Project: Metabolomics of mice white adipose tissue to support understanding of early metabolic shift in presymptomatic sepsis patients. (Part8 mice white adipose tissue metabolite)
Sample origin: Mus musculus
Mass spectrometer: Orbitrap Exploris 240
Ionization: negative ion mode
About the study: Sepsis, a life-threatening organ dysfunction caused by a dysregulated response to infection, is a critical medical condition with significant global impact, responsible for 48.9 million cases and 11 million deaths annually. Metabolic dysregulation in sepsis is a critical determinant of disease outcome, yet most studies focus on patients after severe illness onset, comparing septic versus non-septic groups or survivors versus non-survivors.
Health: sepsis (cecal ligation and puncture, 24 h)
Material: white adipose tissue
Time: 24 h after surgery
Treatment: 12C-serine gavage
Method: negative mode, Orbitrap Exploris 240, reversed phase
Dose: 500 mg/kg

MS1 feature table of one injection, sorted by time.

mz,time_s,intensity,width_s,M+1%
146.884,551,3.6e4,6,-
302.874,551,3.4e4,5,-
635.145,552,6.6e4,3,-
624.707,552,5.1e4,33,-
149.004,552,4.3e4,37,-
141.868,552,3.9e4,5,-
158.939,552,3.5e4,27,-
147.939,552,3.5e4,15,-
174.865,552,3.0e4,5,-
343.893,552,2.9e4,8,-
402.851,552,2.8e4,6,-
416.150,553,4.6e4,7,-
406.122,553,4.6e4,5,-
604.792,553,4.6e4,34,-
221.842,553,4.0e4,21,-
274.960,553,3.8e4,18,-
271.228,553,3.4e4,5,-
541.824,553,3.8e4,8,-
426.104,553,3.1e4,5,-
89.941,553,3.0e4,12,-
330.899,554,3.4e4,14,-
766.694,554,2.9e4,9,-
219.845,555,5.1e4,52,-
756.740,555,3.8e4,11,-
176.949,555,3.0e4,5,-
480.103,555,1.1e5,4,-
701.961,555,5.6e4,3,-
461.178,555,4.2e4,4,-
305.910,555,3.3e4,12,-
191.946,555,2.7e4,4,-
373.204,556,1.2e5,4,-
510.133,556,1.1e5,4,-
418.130,556,1.1e5,4,-
699.962,556,9.5e4,4,-
431.107,556,8.7e4,4,-
520.162,556,8.2e4,5,-
470.074,556,7.5e4,4,-
423.075,556,7.4e4,5,-
434.049,556,6.7e4,3,-
436.046,556,6.4e4,3,-
447.092,556,6.3e4,3,-
564.060,556,6.1e4,3,-
445.092,556,4.9e4,3,-
159.887,556,3.4e4,17,-
189.940,556,3.2e4,6,-
538.826,556,3.0e4,3,-
690.751,556,2.9e4,8,-
219.951,557,9.9e4,12,-
476.089,557,6.1e4,3,-
402.066,557,5.8e4,3,-
83.931,557,5.6e4,8,-
490.132,557,5.0e4,4,-
248.922,557,4.7e4,55,-
174.951,557,4.3e4,16,-
201.867,557,4.0e4,7,-
288.937,557,3.7e4,11,-
488.779,557,3.8e4,16,-
147.942,557,3.0e4,10,-
557.813,557,2.8e4,10,-
488.808,557,2.8e4,13,-
754.740,558,5.7e4,34,-
162.934,558,3.5e4,10,-
483.791,558,3.2e4,3,-
321.872,558,3.2e4,27,-
306.859,558,3.1e4,7,-
250.145,559,7.9e4,5,-
371.292,559,6.2e4,3,-
297.925,559,4.6e4,38,-
463.890,559,3.4e4,4,-
343.893,559,3.4e4,42,-
293.178,559,3.1e4,4,-
117.000,559,3.0e4,11,-
393.894,559,4.2e4,34,-
187.098,559,3.6e4,4,-
538.801,559,3.5e4,11,-
126.905,559,3.2e4,11,-
362.941,560,5.7e4,25,-
192.890,560,3.7e4,13,-
778.712,560,3.5e4,4,-
223.901,561,1.0e5,15,-
121.905,561,5.9e4,30,-
410.812,561,5.4e4,103,-
174.926,561,4.1e4,30,-
165.894,561,3.7e4,13,-
271.874,561,3.7e4,4,-
451.808,561,3.5e4,8,-
141.936,561,3.2e4,7,-
124.891,561,3.1e4,7,-
102.934,561,6.0e4,5,-
452.923,561,5.4e4,152,-
178.904,561,3.7e4,41,-
598.854,562,4.8e4,36,-
654.806,562,4.3e4,12,-
402.851,562,2.9e4,5,-
324.908,563,3.9e4,7,-
468.817,563,3.5e4,6,-
477.779,563,3.3e4,9,-
519.778,563,3.3e4,14,-
152.978,563,3.2e4,7,-
582.882,563,2.9e4,6,-
541.824,564,4.4e4,9,-
669.749,564,3.9e4,42,-
186.114,564,2.7e4,7,-
418.846,564,2.7e4,11,-
101.981,565,4.2e4,21,-
407.879,565,3.1e4,3,-
159.009,565,3.1e4,7,-
102.933,565,6.9e4,3,-
515.202,565,4.5e4,10,-
673.742,565,3.6e4,16,-
404.954,565,3.3e4,8,-
403.850,565,2.7e4,8,-
361.166,566,9.0e4,4,-
794.085,566,6.4e4,11,-
378.157,566,5.8e4,4,-
675.078,566,5.8e4,8,-
564.198,566,4.7e4,9,-
266.896,566,3.8e4,32,-
784.055,566,3.7e4,7,-
209.929,566,2.7e4,3,-
121.904,567,1.0e5,3,-
539.102,567,9.6e4,7,28
502.224,567,7.5e4,9,-
505.173,567,6.9e4,7,-
127.942,567,6.0e4,9,-
384.874,567,5.4e4,7,-
171.947,567,5.2e4,25,-
259.872,567,4.9e4,6,-
165.844,567,4.7e4,34,-
672.780,567,4.5e4,21,-
182.902,567,4.2e4,48,-
517.779,567,3.9e4,43,-
181.907,567,3.8e4,11,-
131.944,567,3.7e4,23,-
124.891,567,3.7e4,40,-
142.929,567,3.6e4,13,-
398.887,567,3.4e4,23,-
218.952,567,3.3e4,20,-
422.230,567,3.2e4,4,-
185.875,567,2.8e4,7,-
388.890,567,2.7e4,9,-
471.115,567,1.1e5,8,-
219.951,567,1.1e5,29,-
461.160,567,1.0e5,7,-
410.162,567,8.9e4,9,-
607.090,567,8.5e4,5,-
264.889,567,3.0e4,19,-
557.871,567,2.9e4,16,-
455.142,568,4.3e4,4,-
202.929,568,2.9e4,6,-
102.957,568,2.8e4,14,-
223.901,569,1.1e5,9,-
666.060,569,5.7e4,5,-
515.823,569,4.2e4,13,-
793.691,569,3.8e4,30,-
159.887,569,3.3e4,15,-
141.936,569,2.9e4,7,-
257.906,569,2.7e4,4,-
483.792,569,2.7e4,13,-
260.917,569,5.0e4,86,-
414.851,569,3.8e4,14,-
319.890,569,3.7e4,11,-
147.942,569,3.4e4,7,-
394.817,569,3.3e4,34,-
180.919,569,3.2e4,7,-
290.890,569,2.9e4,5,-
187.873,569,2.7e4,7,-
212.921,570,4.8e4,14,-
348.839,570,3.6e4,5,-
673.743,570,3.2e4,3,-
175.962,571,7.1e4,7,-
463.890,571,3.5e4,13,-
201.867,571,3.3e4,9,-
174.951,571,3.1e4,23,-
206.855,571,5.5e4,45,-
199.887,571,5.5e4,181,-
224.909,571,4.6e4,95,-
426.829,571,4.0e4,101,-
744.784,571,3.1e4,12,-
146.884,571,3.1e4,5,-
330.899,571,3.0e4,5,-
191.946,571,2.9e4,4,-
598.854,572,4.6e4,16,-
130.984,572,3.4e4,27,-
141.868,572,3.1e4,7,-
468.816,572,2.8e4,7,-
464.803,572,4.9e4,68,-
507.876,572,3.9e4,29,-
477.779,572,3.6e4,5,-
218.868,572,3.4e4,9,-
597.790,572,3.3e4,5,-
494.816,572,3.2e4,4,-
617.358,573,1.1e5,5,-
591.987,573,5.1e4,4,-
172.894,573,5.0e4,37,-
624.707,573,4.0e4,17,-
233.890,573,3.8e4,7,-
214.926,573,3.3e4,20,-
324.908,573,3.1e4,19,-
328.891,573,2.9e4,17,-
102.933,574,7.5e4,7,-
406.862,574,3.5e4,10,-
518.831,574,3.0e4,8,-
342.854,574,4.3e4,34,-
616.768,574,3.7e4,7,-
166.994,574,3.3e4,5,-
89.941,574,3.1e4,9,-
538.826,574,2.8e4,15,-
661.385,575,7.7e4,5,-
121.923,575,4.5e4,40,-
308.864,575,4.5e4,40,-
165.844,575,4.4e4,80,-
198.932,575,4.2e4,56,-
256.921,575,3.3e4,12,-
407.879,575,2.8e4,5,-
573.789,576,3.8e4,43,-
167.924,576,2.7e4,8,-
602.766,576,2.6e4,16,-
200.859,576,1.0e5,3,-
241.914,576,6.4e4,10,-
259.872,576,5.3e4,5,-
171.947,576,5.3e4,8,-
251.938,576,3.7e4,35,-
114.949,576,3.3e4,14,-
394.175,576,3.1e4,4,-
365.885,576,2.7e4,3,-
165.894,576,2.7e4,5,-
223.901,577,1.2e5,20,-
305.861,577,5.3e4,151,-
705.410,577,5.2e4,3,-
675.078,577,3.9e4,3,-
132.923,577,3.5e4,10,-
147.942,577,3.4e4,16,-
403.849,577,3.3e4,14,-
162.933,577,3.0e4,7,-
507.835,577,2.7e4,12,-
489.826,578,4.7e4,46,-
673.742,578,4.4e4,26,-
790.696,578,3.4e4,13,-
204.974,578,3.3e4,3,-
325.907,578,3.8e4,49,-
105.017,578,3.0e4,7,-
231.871,579,4.9e4,86,-
236.879,579,3.9e4,9,-
539.825,579,3.2e4,23,-
744.784,579,3.0e4,5,-
320.834,580,3.5e4,31,-
594.838,580,2.8e4,11,-
327.906,580,4.0e4,63,-
672.780,580,3.6e4,7,-
748.724,580,3.6e4,9,-
778.711,580,3.4e4,25,-
203.074,580,3.4e4,17,-
209.919,580,3.3e4,3,-
582.881,580,3.1e4,6,-
159.008,580,2.8e4,17,-
446.089,581,5.2e4,3,-
158.939,581,4.4e4,53,-
678.795,581,3.6e4,10,-
372.901,581,3.6e4,13,-
216.870,581,3.3e4,9,-
507.876,581,3.3e4,19,-
319.889,582,3.3e4,5,-
488.808,582,3.1e4,7,-
468.816,582,2.9e4,3,-
860.678,582,3.3e4,14,-
102.933,583,6.4e4,6,-
159.887,583,3.2e4,3,-
189.889,583,3.0e4,5,-
158.893,584,3.4e4,31,-
306.859,584,2.7e4,13,-
624.754,584,4.3e4,70,-
744.784,584,3.1e4,14,-
264.889,584,2.8e4,29,-
550.799,584,2.7e4,8,-
471.327,585,5.3e4,3,-
276.896,585,3.1e4,11,-
483.792,585,2.9e4,9,-
539.825,585,2.8e4,3,-
126.905,585,2.8e4,20,-
641.777,586,3.1e4,5,-
365.884,586,2.9e4,9,-
318.872,586,2.7e4,3,-
83.931,586,5.4e4,12,-
257.920,586,4.6e4,155,-
87.925,586,3.9e4,68,-
142.929,586,3.4e4,7,-
165.894,586,3.3e4,4,-
162.934,586,3.2e4,9,-
202.929,586,3.1e4,11,-
186.853,586,2.8e4,6,-
418.846,586,2.7e4,5,-
342.854,587,3.9e4,44,-
147.939,587,3.9e4,55,-
538.826,587,3.5e4,21,-
608.737,587,3.1e4,5,-
251.915,587,3.0e4,5,-
498.785,588,4.4e4,51,-
238.858,588,4.4e4,74,-
617.768,588,4.0e4,11,-
204.897,588,2.9e4,19,-
204.018,588,6.0e4,164,-
756.741,588,3.7e4,23,-
388.890,588,2.7e4,3,-
159.887,589,3.5e4,5,-
766.695,589,2.9e4,5,-
86.947,589,2.7e4,5,-
228.897,590,3.3e4,12,-
348.839,590,3.2e4,18,-
353.213,590,4.2e4,3,-
451.808,590,4.2e4,14,-
221.842,590,3.7e4,9,-
146.884,590,3.7e4,42,-
347.841,590,3.6e4,14,-
477.778,590,3.4e4,23,-
597.789,590,3.1e4,9,-
191.946,590,3.1e4,13,-
284.878,590,2.9e4,11,-
219.951,591,1.0e5,11,-
132.923,591,4.0e4,11,-
176.949,591,3.2e4,16,-
538.801,592,4.2e4,19,-
790.695,592,3.6e4,6,-
256.921,592,3.4e4,37,-
216.870,592,3.3e4,6,-
678.796,592,3.1e4,3,-
407.879,592,3.9e4,11,-
260.902,592,3.3e4,5,-
481.793,592,3.3e4,10,-
519.778,593,3.8e4,24,-
174.952,593,3.0e4,5,-
309.174,593,2.9e4,9,-
414.851,594,3.5e4,36,-
290.890,594,2.9e4,7,-
308.864,594,3.9e4,8,-
398.887,594,3.7e4,7,-
149.004,594,3.5e4,55,-
256.867,594,3.4e4,11,-
274.960,594,3.2e4,7,-
166.994,594,3.2e4,7,-
518.831,595,4.2e4,20,-
209.919,595,4.0e4,16,-
214.880,595,3.7e4,16,-
302.874,595,3.7e4,14,-
141.936,595,3.6e4,21,-
372.901,595,3.3e4,9,-
557.814,595,2.9e4,6,-
793.691,596,3.4e4,13,-
289.895,596,4.6e4,68,-
464.164,596,3.3e4,9,-
276.896,596,3.3e4,15,-
223.901,597,1.0e5,3,-
624.708,597,4.5e4,11,-
100.953,597,3.5e4,7,-
186.114,597,2.9e4,10,-
355.850,598,3.8e4,45,-
319.890,598,3.4e4,6,-
227.887,598,2.9e4,14,-
321.872,598,2.8e4,13,-
219.950,598,9.6e4,5,-
147.942,598,3.1e4,11,-
535.807,598,2.9e4,11,-
330.827,598,2.8e4,5,-
102.934,599,7.9e4,6,-
306.908,599,4.0e4,9,-
189.889,599,3.3e4,11,-
403.849,599,3.1e4,9,-
619.016,599,6.0e4,3,-
860.678,599,3.2e4,8,-
162.934,599,2.9e4,9,-
167.924,599,2.7e4,7,-
462.878,600,8.3e4,50,-
530.792,600,4.3e4,34,-
390.873,600,4.2e4,23,-
455.787,600,2.9e4,7,-
174.951,601,3.6e4,15,-
173.876,601,3.2e4,9,-
131.944,601,3.2e4,16,-
223.901,601,9.6e4,7,-
564.331,601,6.2e4,3,-
690.750,601,4.5e4,54,-
204.897,601,3.4e4,3,-
141.868,601,3.2e4,7,-
407.187,602,1.4e5,7,-
424.178,602,6.0e4,5,-
475.175,602,5.7e4,6,-
598.854,602,4.7e4,86,-
689.095,602,4.2e4,3,-
672.780,602,4.0e4,36,-
621.105,602,3.6e4,5,-
483.792,602,3.5e4,11,-
333.864,602,3.1e4,10,-
159.887,602,2.8e4,5,-
485.130,603,5.7e4,5,-
380.070,603,4.8e4,3,-
178.904,603,4.1e4,57,-
318.070,603,3.7e4,3,-
309.174,603,3.2e4,4,-
550.799,603,3.2e4,14,-
679.706,603,3.2e4,5,-
